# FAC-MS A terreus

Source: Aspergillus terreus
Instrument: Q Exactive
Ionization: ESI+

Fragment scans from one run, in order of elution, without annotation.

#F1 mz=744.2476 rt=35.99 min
> 210.0763 100
> 279.0936 95
> 225.0661 34
> 280.0969 9
> 211.0798 8
> 242.1025 7
> 226.0698 3

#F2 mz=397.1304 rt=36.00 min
> 105.0340 100
> 249.0661 20
> 233.0712 18
> 276.0771 12
> 353.0921 6
> 120.0448 6
> 122.0604 5
> 380.1031 5
> 381.0872 4
> 275.0927 3
> 292.1081 3
> 95.0498 3
> 146.0602 2

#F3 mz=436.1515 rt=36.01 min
> 180.0657 100
> 225.0661 70
> 212.0920 10
> 226.0695 6
> 181.0690 6

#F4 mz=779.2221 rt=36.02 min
> 105.0340 100
> 382.1187 80
> 249.0661 60
> 210.0763 23
> 381.0869 18
> 380.1032 16
> 353.0918 14
> 134.0602 13
> 383.1223 11
> 233.0712 11
> 276.0770 9
> 225.0661 9
> 364.1078 6
> 250.0696 5

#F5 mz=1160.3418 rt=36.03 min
> 382.1178 100
> 105.0340 43
> 249.0661 39
> 383.1221 14
> 381.0872 9
> 134.0603 8
> 380.1034 6
> 364.1078 5
> 353.0919 4
> 338.1286 4
> 233.0712 4
> 95.0497 4
> 250.0698 3
> 276.0771 3

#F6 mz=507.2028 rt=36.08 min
> 210.0763 100
> 191.1069 57
> 225.0661 54
> 173.0964 37
> 363.1227 29
> 335.1276 22
> 291.0654 17
> 345.1121 15
> 317.1173 12
> 323.0916 11
> 303.0655 10
> 279.0654 8
> 295.0966 7
> 211.0800 6

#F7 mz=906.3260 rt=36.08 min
> 382.1187 100
> 210.0763 59
> 105.0340 49
> 249.0661 44
> 225.0661 21
> 134.0603 12
> 383.1222 10
> 191.1068 6
> 364.1079 6
> 242.1027 6
> 338.1285 5
> 363.1233 4
> 173.0963 4
> 345.1118 3

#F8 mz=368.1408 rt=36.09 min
> 368.1390 100
> 249.0661 58
> 120.0811 34
> 105.0340 8
> 277.0848 8
> 250.0695 6
> 351.1127 4
> 323.1175 3
> 130.0654 3
> 234.0790 3
> 91.0549 2
> 121.0845 2
> 350.1284 2

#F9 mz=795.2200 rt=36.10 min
> 105.0340 100
> 381.0869 51
> 380.1032 48
> 249.0662 42
> 353.0919 33
> 120.0448 8
> 398.1142 7
> 210.0764 6
> 382.0904 6
> 382.1187 4
> 354.0956 3
> 106.0374 3
> 250.0698 3
> 352.1079 3

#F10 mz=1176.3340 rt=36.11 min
> 382.1178 100
> 105.0340 72
> 249.0661 55
> 381.0865 39
> 380.1035 31
> 353.0917 19
> 383.1223 13
> 398.1142 10
> 134.0603 8
> 95.0497 6
> 364.1079 6
> 338.1285 4
> 120.0448 4
> 250.0695 4

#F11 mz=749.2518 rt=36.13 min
> 368.1393 100
> 249.0663 26
> 382.1191 24
> 105.0341 16
> 369.1430 11
> 120.0812 9
> 134.0603 3
> 383.1225 3
> 210.0766 3

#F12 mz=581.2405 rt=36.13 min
> 503.1976 100
> 449.1507 55
> 504.2007 20
> 199.1309 15
> 435.1335 13
> 83.0499 12
> 450.1544 12
> 425.1511 10
> 434.1514 10
> 130.0655 9
> 105.0341 8
> 170.0605 6
> 69.0707 6
> 502.2145 6

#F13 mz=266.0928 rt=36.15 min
> 249.0660 100
> 266.0926 40
> 225.0659 34
> 250.0696 7
> 248.0821 3
> 98.9847 2
> 59.0500 2
> 226.0697 2

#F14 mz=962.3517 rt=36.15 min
> 382.1188 100
> 105.0340 50
> 503.1973 47
> 249.0661 46
> 449.1507 21
> 134.0603 14
> 383.1224 9
> 210.0763 8
> 364.1077 6
> 425.1507 6
> 504.2003 5
> 338.1288 4
> 453.1469 4
> 435.1333 4

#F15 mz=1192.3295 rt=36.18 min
> 105.0340 100
> 381.0858 99
> 380.1029 79
> 249.0660 52
> 353.0917 48
> 398.1141 26
> 382.0903 13
> 382.1186 11
> 120.0447 10
> 95.0498 7
> 354.0952 5
> 250.0697 5
> 352.1074 4
> 106.0373 4

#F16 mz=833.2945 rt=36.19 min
> 210.0763 100
> 225.0661 44
> 180.0657 19
> 242.1026 10
> 212.0921 5
> 211.0798 4
> 226.0695 3
> 382.1189 2
> 368.1395 2

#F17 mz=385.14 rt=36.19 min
> 249.0660 100
> 366.1236 72
> 250.0694 52
> 367.1269 44
> 105.0339 43
> 106.0373 30
> 251.0723 27
> 134.0602 14
> 135.0635 13
> 323.1177 10
> 278.0926 9
> 120.0447 8
> 261.0660 7
> 324.1211 5

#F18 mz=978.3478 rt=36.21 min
> 503.1974 100
> 105.0340 75
> 381.0869 57
> 380.1033 46
> 449.1505 42
> 249.0661 40
> 353.0919 31
> 382.1185 21
> 425.1505 12
> 504.2001 11
> 435.1345 10
> 521.2074 8
> 398.1145 8
> 502.2148 7

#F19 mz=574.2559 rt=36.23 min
> 105.0341 100
> 382.1189 57
> 249.0663 50
> 381.0870 37
> 380.1035 37
> 353.0922 24
> 59.0501 23
> 177.1488 11
> 101.0967 7
> 398.1140 6
> 120.0449 6
> 382.0923 4
> 354.0953 3
> 106.0375 3

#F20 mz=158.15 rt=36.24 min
> 59.0500 100
> 102.0919 32
> 57.0708 3
> 117.0914 2
> 95.0861 2

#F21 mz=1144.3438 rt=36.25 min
> 382.1179 100
> 249.0661 35
> 105.0340 33
> 383.1220 9
> 134.0603 8
> 364.1076 5
> 338.1283 3
> 95.0498 3
> 250.0696 2

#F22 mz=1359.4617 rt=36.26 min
> 382.1183 100
> 249.0660 36
> 503.1967 36
> 105.0340 30
> 449.1505 15
> 381.0864 12
> 383.1220 11
> 380.1030 9
> 425.1496 6
> 353.0916 5
> 504.2004 5
> 134.0602 4
> 521.2057 4
> 435.1347 4

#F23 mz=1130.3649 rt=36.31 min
> 368.1389 100
> 382.1187 62
> 249.0661 29
> 105.0334 20
> 369.1427 10
> 383.1218 6
> 120.0811 5
> 134.0603 5
> 364.1071 3
> 338.1282 2
> 277.0851 2

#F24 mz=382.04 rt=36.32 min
> 105.0340 100
> 249.0660 85
> 134.0602 37
> 364.1079 10
> 250.0696 5
> 338.1284 5
> 106.0373 3
> 106.0656 2
> 95.0497 2
> 77.0393 2

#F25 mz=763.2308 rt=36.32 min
> 382.1188 100
> 105.0341 68
> 249.0663 62
> 134.0603 16
> 383.1224 12
> 364.1083 8
> 338.1289 6
> 250.0697 3
> 106.0374 2

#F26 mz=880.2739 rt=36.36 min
> 105.0340 100
> 173.0963 51
> 381.0864 50
> 380.1029 40
> 249.0660 35
> 353.0916 31
> 382.1190 17
> 120.0447 12
> 342.0872 11
> 398.1131 7
> 382.0911 5
> 225.0659 5
> 106.0373 4
> 264.0768 4

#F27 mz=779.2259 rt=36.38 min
> 105.0340 100
> 382.1187 83
> 249.0661 66
> 381.0869 24
> 380.1032 22
> 353.0919 17
> 134.0603 14
> 383.1223 9
> 364.1079 7
> 338.1289 5
> 250.0697 5
> 106.0373 3
> 120.0447 3
> 398.1147 3

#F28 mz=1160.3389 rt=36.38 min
> 382.1175 100
> 105.0340 45
> 249.0661 40
> 383.1221 12
> 381.0870 11
> 380.1034 9
> 134.0603 7
> 353.0919 5
> 364.1078 5
> 338.1285 4
> 95.0498 3
> 398.1141 3
> 250.0696 2

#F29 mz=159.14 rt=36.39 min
> 59.0500 100
> 102.0919 22
> 60.0534 3
> 103.0952 3

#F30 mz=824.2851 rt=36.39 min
> 382.1190 100
> 105.0341 39
> 249.0662 25
> 381.0870 22
> 383.1221 15
> 380.1037 11
> 353.0918 8
> 398.1142 6
> 134.0603 4
> 320.1035 4
> 364.1079 3
> 210.0764 3
> 368.1393 2
> 106.0374 2

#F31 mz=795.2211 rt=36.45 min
> 105.0340 100
> 381.0869 54
> 380.1032 50
> 249.0661 44
> 353.0918 34
> 120.0448 7
> 398.1143 7
> 382.0899 5
> 354.0960 3
> 352.1079 3
> 250.0694 2

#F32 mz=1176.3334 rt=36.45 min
> 382.1183 100
> 105.0341 66
> 249.0662 53
> 381.0866 36
> 380.1038 30
> 353.0918 19
> 383.1223 10
> 398.1145 10
> 134.0604 8
> 95.0498 5
> 364.1079 5
> 338.1287 4
> 120.0448 4
> 250.0697 3

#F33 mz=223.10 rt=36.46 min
> 149.0235 100
> 205.0862 67
> 223.0967 25
> 177.0548 12
> 105.0340 5
> 206.0895 4
> 150.0268 4
> 59.0500 3
> 177.0912 3

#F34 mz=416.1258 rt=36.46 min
> 105.0341 100
> 353.0921 17
> 249.0663 15
> 381.0874 13
> 106.0375 4
> 354.0954 3
> 120.0448 3
> 266.0928 3
> 250.0695 2
> 95.0498 2

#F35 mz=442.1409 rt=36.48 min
> 320.1031 100
> 105.0340 75
> 321.1066 12
> 302.0928 10
> 106.0373 10
> 381.0873 8
> 161.1075 7
> 162.1108 7
> 249.0662 7
> 380.1033 6
> 353.0925 5
> 72.0452 5
> 81.0706 3
> 120.0448 3

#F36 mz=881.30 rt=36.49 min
> 173.0964 100
> 105.0340 36
> 381.0871 15
> 249.0661 14
> 382.1190 13
> 380.1031 12
> 353.0918 9
> 382.0907 6
> 363.1224 5
> 174.0996 5
> 329.1172 5
> 345.1120 4
> 120.0447 4
> 155.0857 4

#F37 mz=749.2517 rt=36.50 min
> 368.1391 100
> 249.0661 27
> 382.1188 27
> 105.0340 18
> 369.1425 12
> 120.0811 9
> 134.0602 4
> 383.1222 3
> 250.0696 2
> 277.0849 2

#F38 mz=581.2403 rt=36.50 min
> 503.1976 100
> 449.1505 55
> 382.1188 38
> 249.0662 30
> 105.0340 29
> 504.2011 20
> 435.1337 13
> 83.0499 11
> 199.1308 11
> 425.1504 10
> 130.0654 10
> 450.1544 9
> 134.0603 9
> 434.1533 8

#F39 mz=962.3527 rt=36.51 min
> 382.1192 100
> 249.0664 49
> 105.0341 49
> 503.1978 42
> 449.1508 17
> 134.0603 12
> 383.1231 9
> 364.1081 7
> 338.1287 5
> 425.1514 5
> 435.1341 3
> 504.2004 3
> 199.1309 3
> 453.1469 3

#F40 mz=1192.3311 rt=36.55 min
> 105.0341 100
> 381.0867 95
> 380.1034 72
> 382.1184 72
> 249.0663 58
> 353.0920 45
> 383.1224 23
> 398.1145 21
> 382.0908 11
> 95.0499 8
> 250.0697 8
> 120.0448 8
> 368.1394 6
> 384.1256 5

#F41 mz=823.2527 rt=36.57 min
> 320.1031 100
> 105.0340 85
> 382.1190 57
> 249.0662 28
> 302.0926 13
> 442.1405 8
> 383.1220 7
> 321.1065 7
> 134.0603 7
> 424.1305 6
> 381.0879 5
> 106.0375 4
> 95.0498 4
> 364.1086 4

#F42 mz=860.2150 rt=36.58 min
> 382.1188 100
> 105.0341 25
> 364.1082 18
> 383.1224 11
> 249.0662 9
> 365.1115 3

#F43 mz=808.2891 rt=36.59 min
> 382.1191 100
> 105.0341 54
> 249.0664 26
> 383.1228 10
> 381.0871 8
> 380.1036 6
> 353.0925 5
> 134.0604 5
> 106.0375 3
> 368.1397 3
> 364.1085 3
> 338.1287 2

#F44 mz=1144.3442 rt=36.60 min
> 382.1176 100
> 249.0662 28
> 105.0340 27
> 383.1224 12
> 763.2305 7
> 398.1142 7
> 134.0603 6
> 779.2256 6
> 364.1079 4
> 764.2339 4
> 780.2287 3
> 338.1286 3
> 95.0498 2

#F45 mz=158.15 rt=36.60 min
> 59.0500 100
> 102.0919 22
> 117.0914 2

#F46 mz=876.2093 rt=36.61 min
> 382.1188 100
> 105.0340 20
> 364.1080 20
> 383.1224 10
> 249.0662 9
> 210.0766 4
> 381.0873 3
> 225.0660 2
> 365.1108 2

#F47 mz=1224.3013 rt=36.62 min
> 382.1182 100
> 105.0340 23
> 364.1075 22
> 383.1219 14
> 249.0661 12
> 365.1115 3
> 95.0497 2

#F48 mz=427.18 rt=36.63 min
> 105.0340 100
> 382.1188 95
> 249.0662 63
> 203.0341 33
> 134.0603 18
> 383.1223 15
> 106.0374 14
> 337.0704 13
> 355.0811 10
> 364.1078 7
> 250.0694 7
> 309.0760 7
> 338.1285 5
> 200.1071 5

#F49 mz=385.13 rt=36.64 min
> 105.0340 100
> 250.0697 75
> 106.0374 73
> 251.0725 66
> 249.0662 64
> 134.0603 36
> 366.1245 34
> 135.0636 29
> 367.1282 19
> 385.1277 12
> 107.0408 12
> 252.0752 9
> 107.0381 8
> 120.0448 7

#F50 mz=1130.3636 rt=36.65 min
> 368.1390 100
> 382.1188 68
> 249.0662 32
> 105.0341 23
> 369.1424 10
> 120.0812 8
> 383.1219 7
> 134.0603 4
> 364.1078 3
> 250.0692 2

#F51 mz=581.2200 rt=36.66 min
> 382.1187 100
> 105.0340 79
> 249.0661 71
> 134.0603 22
> 200.1072 17
> 383.1221 13
> 364.1078 9
> 503.1975 7
> 338.1286 6
> 250.0694 5
> 199.1307 5
> 449.1500 4
> 158.0602 3
> 106.0373 2

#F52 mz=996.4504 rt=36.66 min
> 382.1190 100
> 105.0341 39
> 249.0663 34
> 274.1805 26
> 383.1227 23
> 318.1701 17
> 148.0760 14
> 364.1082 11
> 345.2171 8
> 72.0816 8
> 368.1396 8
> 134.0603 7
> 300.1599 6
> 389.2080 5

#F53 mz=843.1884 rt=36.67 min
> 382.1184 100
> 105.0339 46
> 364.1078 30
> 249.0660 19
> 383.1221 12
> 213.0911 4
> 365.1108 3
> 134.0602 2

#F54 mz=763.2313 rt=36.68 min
> 382.1189 100
> 105.0341 67
> 249.0662 57
> 134.0603 16
> 383.1222 12
> 364.1081 11
> 338.1283 6
> 250.0696 3

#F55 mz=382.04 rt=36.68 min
> 105.0340 100
> 249.0662 87
> 134.0603 38
> 364.1081 12
> 250.0697 5
> 338.1288 5
> 106.0657 3
> 95.0498 3
> 77.0394 2
> 106.0374 2

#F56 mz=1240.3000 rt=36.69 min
> 382.1182 100
> 105.0340 20
> 364.1076 20
> 249.0661 11
> 383.1217 10
> 95.0498 2
> 365.1106 2

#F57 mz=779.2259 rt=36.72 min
> 105.0340 100
> 382.1185 87
> 249.0660 60
> 381.0869 20
> 380.1031 16
> 353.0918 14
> 134.0602 13
> 383.1220 12
> 364.1080 8
> 250.0695 5
> 338.1284 4
> 106.0374 3
> 95.0497 2
> 120.0447 2

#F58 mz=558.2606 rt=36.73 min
> 382.1189 100
> 105.0340 80
> 249.0662 77
> 134.0603 22
> 383.1224 14
> 191.1069 11
> 364.1078 10
> 173.0964 6
> 338.1282 5
> 250.0697 5
> 106.0373 3
> 233.0712 2

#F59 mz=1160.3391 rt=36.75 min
> 382.1175 100
> 105.0340 40
> 249.0661 38
> 381.0871 10
> 383.1223 10
> 134.0603 8
> 380.1034 7
> 364.1077 5
> 353.0919 5
> 338.1284 4
> 95.0498 3
> 250.0698 2
> 398.1143 2

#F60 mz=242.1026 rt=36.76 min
> 210.0762 100
> 200.1072 48
> 158.0602 15
> 201.1106 14
> 211.0797 8
> 172.1122 3
> 225.0659 3
> 159.0634 3
> 182.0966 3
> 132.0447 2

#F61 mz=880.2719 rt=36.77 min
> 382.1186 100
> 105.0340 65
> 249.0661 49
> 173.0963 36
> 134.0602 12
> 383.1219 10
> 364.1077 10
> 191.1069 5
> 381.0868 5
> 338.1287 5
> 250.0696 3
> 380.1032 3
> 353.0923 3
> 95.0498 2

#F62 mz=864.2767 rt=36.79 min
> 382.1188 100
> 105.0340 57
> 249.0662 45
> 210.0764 22
> 383.1221 16
> 134.0603 11
> 364.1078 10
> 225.0661 9
> 173.0964 7
> 384.1252 5
> 338.1285 4
> 226.0536 3
> 365.1118 3
> 106.0373 3

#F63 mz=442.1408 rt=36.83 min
> 320.1029 100
> 105.0339 56
> 302.0924 12
> 321.1064 12
> 60.0816 9
> 249.0662 5
> 72.0451 5
> 191.1066 4
> 292.1086 3
> 149.0598 3
> 353.0919 3
> 106.0372 3
> 203.0337 3
> 381.0866 2

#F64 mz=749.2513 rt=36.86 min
> 368.1390 100
> 382.1187 31
> 249.0661 29
> 105.0340 20
> 120.0811 9
> 369.1425 9
> 134.0602 5
> 383.1217 3
> 277.0847 2
> 250.0694 2

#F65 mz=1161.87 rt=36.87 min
> 382.1172 100
> 105.0340 28
> 249.0660 27
> 383.1219 26
> 134.0602 5
> 250.0695 4
> 364.1078 4
> 338.1284 3
> 106.0373 2
> 95.0497 2

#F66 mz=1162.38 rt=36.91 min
> 382.1177 100
> 383.1216 33
> 105.0339 29
> 249.0659 27
> 134.0602 6
> 250.0694 5
> 364.1078 4
> 338.1286 3
> 384.1245 3
> 106.0373 3
> 95.0497 2

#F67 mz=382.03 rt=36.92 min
> 105.0341 100
> 249.0663 84
> 134.0603 39
> 364.1081 11
> 338.1288 5
> 250.0698 4
> 106.0657 3
> 95.0498 3
> 77.0394 2
> 106.0374 2

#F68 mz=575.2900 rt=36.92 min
> 382.1187 100
> 59.0500 52
> 105.0340 27
> 249.0661 25
> 177.1487 21
> 101.0966 16
> 383.1222 11
> 134.0603 6
> 159.1381 5
> 364.1079 3
> 338.1283 3
> 117.0914 3

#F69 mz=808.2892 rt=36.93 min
> 382.1182 100
> 105.0340 22
> 249.0661 19
> 383.1219 12
> 134.0602 4
> 364.1079 3
> 338.1281 2

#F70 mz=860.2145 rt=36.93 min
> 382.1187 100
> 105.0340 19
> 364.1079 17
> 383.1222 9
> 249.0661 8

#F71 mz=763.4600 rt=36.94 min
> 382.1186 100
> 105.0340 71
> 249.0661 61
> 383.1222 19
> 134.0603 18
> 364.1081 7
> 250.0697 7
> 338.1288 5
> 106.0374 3

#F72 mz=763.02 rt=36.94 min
> 382.1186 100
> 105.0340 66
> 249.0661 60
> 134.0603 16
> 364.1081 8
> 338.1288 5
> 383.1219 4

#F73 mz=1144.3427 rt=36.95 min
> 382.1176 100
> 249.0661 38
> 105.0340 37
> 383.1224 10
> 134.0603 9
> 364.1078 5
> 338.1286 4
> 95.0498 3
> 250.0697 2

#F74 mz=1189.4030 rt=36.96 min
> 382.1179 100
> 383.1223 32
> 105.0341 16
> 249.0663 16
> 134.0604 4
> 364.1079 3
> 250.0697 3
> 384.1252 2
> 338.1284 2

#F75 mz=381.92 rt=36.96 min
> 105.0340 100
> 249.0661 90
> 134.0602 40
> 364.1081 12
> 338.1287 5
> 250.0699 2
> 106.0657 2
> 77.0393 2
> 95.0498 2

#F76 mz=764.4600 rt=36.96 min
> 382.1187 100
> 105.0340 93
> 249.0661 69
> 383.1220 58
> 134.0603 24
> 250.0696 21
> 106.0374 13
> 364.1080 8
> 384.1248 6
> 338.1285 6
> 365.1114 5
> 135.0636 3
> 339.1320 3
> 95.0497 2

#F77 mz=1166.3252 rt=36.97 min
> 404.1014 100
> 383.1221 66
> 382.1185 64
> 384.1247 44
> 105.0340 32
> 249.0661 22
> 385.1278 19
> 405.1043 14
> 250.0695 14
> 106.0374 10
> 422.1119 9
> 134.0603 7
> 251.0726 6
> 135.0636 3

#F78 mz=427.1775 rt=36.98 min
> 382.1187 100
> 105.0340 74
> 249.0661 63
> 134.0603 21
> 383.1223 13
> 364.1078 9
> 250.0697 6
> 338.1283 5
> 106.0373 4
> 233.0712 2

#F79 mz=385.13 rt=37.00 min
> 105.0340 100
> 106.0374 73
> 251.0725 67
> 250.0697 62
> 134.0603 36
> 135.0636 31
> 249.0662 23
> 366.1143 16
> 385.1281 12
> 107.0408 12
> 252.0752 10
> 107.0381 8
> 136.0668 7
> 340.1353 6

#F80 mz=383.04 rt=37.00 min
> 105.0340 100
> 249.0661 80
> 134.0602 38
> 250.0695 20
> 106.0373 9
> 364.1081 8
> 135.0635 4
> 106.0656 4
> 365.1115 3
> 338.1279 3
> 95.0497 3
> 77.0393 2

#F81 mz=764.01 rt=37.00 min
> 382.1186 100
> 105.0340 76
> 249.0661 66
> 383.1220 26
> 134.0603 19
> 250.0695 10
> 364.1079 7
> 338.1284 6
> 106.0373 5
> 365.1117 2

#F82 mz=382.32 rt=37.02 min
> 105.0341 100
> 249.0662 80
> 134.0603 38
> 250.0698 13
> 364.1081 9
> 106.0374 7
> 338.1286 4
> 135.0637 3
> 77.0393 3
> 106.0656 2
> 95.0498 2
> 365.1121 2

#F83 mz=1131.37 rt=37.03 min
> 368.1385 100
> 382.1186 63
> 249.0662 36
> 369.1426 31
> 105.0340 25
> 383.1220 20
> 120.0812 8
> 250.0697 6
> 134.0603 5
> 364.1083 3
> 338.1285 2

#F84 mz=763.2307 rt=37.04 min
> 382.1189 100
> 105.0340 81
> 249.0662 67
> 383.1222 38
> 134.0603 21
> 250.0696 16
> 106.0374 9
> 364.1083 8
> 338.1284 6
> 384.1248 3
> 365.1121 3
> 339.1323 3
> 233.0713 2
> 135.0636 2

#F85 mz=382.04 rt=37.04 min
> 105.0341 100
> 249.0663 89
> 134.0604 41
> 364.1082 11
> 250.0698 4
> 338.1289 4
> 95.0499 3
> 106.0657 3
> 77.0394 2
> 106.0375 2

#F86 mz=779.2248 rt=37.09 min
> 105.0340 100
> 382.1185 31
> 381.0870 28
> 353.0919 22
> 249.0661 19
> 134.0602 5
> 380.1031 4
> 95.0497 3
> 106.0373 3
> 383.1222 3
> 382.0912 2
> 364.1080 2

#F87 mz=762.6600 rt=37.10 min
> 382.1184 100
> 105.0340 61
> 249.0660 58
> 134.0602 16
> 364.1079 8
> 338.1285 5

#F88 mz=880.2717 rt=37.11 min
> 382.1187 100
> 105.0340 49
> 249.0662 42
> 173.0964 19
> 383.1220 11
> 134.0603 10
> 364.1082 7
> 763.2311 4
> 338.1285 4
> 250.0698 2

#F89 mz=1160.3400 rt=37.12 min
> 382.1173 100
> 105.0340 24
> 249.0660 23
> 134.0602 5
> 364.1078 4
> 338.1285 3
> 383.1223 2

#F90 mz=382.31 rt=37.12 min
> 105.0340 100
> 249.0662 82
> 134.0603 39
> 364.1081 10
> 250.0696 8
> 338.1289 5
> 106.0374 4
> 106.0657 3
> 95.0498 2

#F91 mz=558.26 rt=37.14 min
> 382.1188 100
> 105.0340 91
> 249.0662 78
> 134.0603 25
> 173.0963 18
> 383.1221 15
> 364.1080 10
> 338.1295 7
> 250.0699 4
> 106.0373 3
> 95.0498 3
